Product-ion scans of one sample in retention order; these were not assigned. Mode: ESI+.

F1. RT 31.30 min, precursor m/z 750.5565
390.211(6.25)
607.463(6.79)
614.643(4.74)
626.611(15.91)
663.324(100.00)
690.708(4.94)
692.311(19.34)
732.465(11.35)
733.497(6.24)

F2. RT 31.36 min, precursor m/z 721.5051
397.238(54.38)
453.237(24.54)
455.500(28.52)
502.761(30.18)
520.960(33.81)
595.481(60.96)
597.431(60.10)
635.926(42.45)
661.477(29.03)
663.435(90.01)
702.954(100.00)
703.642(57.47)
704.666(37.00)
709.854(20.45)

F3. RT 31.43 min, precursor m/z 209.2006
100.131(6.27)
139.041(41.21)
148.955(100.00)
152.157(5.01)
153.145(4.54)
167.084(45.07)
168.100(4.57)
182.086(51.81)
190.012(4.24)
190.991(76.95)

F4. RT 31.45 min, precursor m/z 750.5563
607.384(8.17)
626.459(8.05)
662.847(14.94)
663.449(100.00)
664.300(6.81)
692.522(10.54)
715.394(4.46)
732.343(19.45)
741.407(4.33)

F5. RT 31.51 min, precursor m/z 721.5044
397.326(54.27)
464.351(22.83)
593.355(21.18)
595.371(35.80)
597.359(27.39)
604.902(23.68)
623.414(26.60)
636.288(100.00)
639.281(36.15)
661.351(57.01)
662.504(39.94)
663.712(27.52)
703.506(75.25)
704.379(22.48)

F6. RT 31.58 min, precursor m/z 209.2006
139.016(26.71)
148.960(100.00)
166.101(5.56)
167.003(64.50)
182.157(38.33)
190.993(60.45)

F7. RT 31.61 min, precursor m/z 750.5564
572.315(4.02)
607.257(6.58)
626.650(8.12)
647.688(5.69)
663.320(100.00)
692.312(18.40)
732.692(11.78)

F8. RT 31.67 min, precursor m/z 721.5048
291.130(19.45)
548.653(17.17)
578.624(24.45)
581.291(15.83)
591.538(26.66)
597.458(49.34)
603.127(19.42)
605.072(23.00)
636.245(24.23)
661.588(33.69)
663.382(19.31)
702.580(19.34)
703.523(100.00)
704.691(24.88)

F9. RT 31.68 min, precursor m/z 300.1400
160.037(8.69)
186.174(17.59)
199.240(11.50)
240.159(13.05)
245.237(5.51)
254.053(15.94)
258.115(10.61)
268.074(35.21)
282.181(100.00)
283.105(12.26)

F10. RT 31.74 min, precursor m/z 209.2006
100.082(6.84)
139.089(28.74)
148.953(100.00)
166.980(29.44)
167.933(5.19)
182.121(42.80)
190.887(59.08)

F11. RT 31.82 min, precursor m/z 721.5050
441.353(19.03)
549.683(16.51)
557.254(33.67)
595.423(51.09)
634.573(19.96)
636.398(100.00)
637.127(20.26)
660.884(22.56)
663.432(84.27)
677.369(21.92)
685.699(26.85)
702.754(55.08)
703.557(97.42)
704.527(29.09)

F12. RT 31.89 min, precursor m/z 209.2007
83.068(5.78)
139.039(27.83)
148.940(100.00)
152.084(4.69)
153.083(5.78)
166.881(51.66)
182.209(56.84)
190.933(75.78)

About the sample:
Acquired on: LTQ Velos ETD
Study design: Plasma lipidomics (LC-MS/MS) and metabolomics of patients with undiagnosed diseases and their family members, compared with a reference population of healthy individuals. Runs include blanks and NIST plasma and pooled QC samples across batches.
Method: LC-MS/MS lipidomics, positive mode
Run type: pooled QC
Project: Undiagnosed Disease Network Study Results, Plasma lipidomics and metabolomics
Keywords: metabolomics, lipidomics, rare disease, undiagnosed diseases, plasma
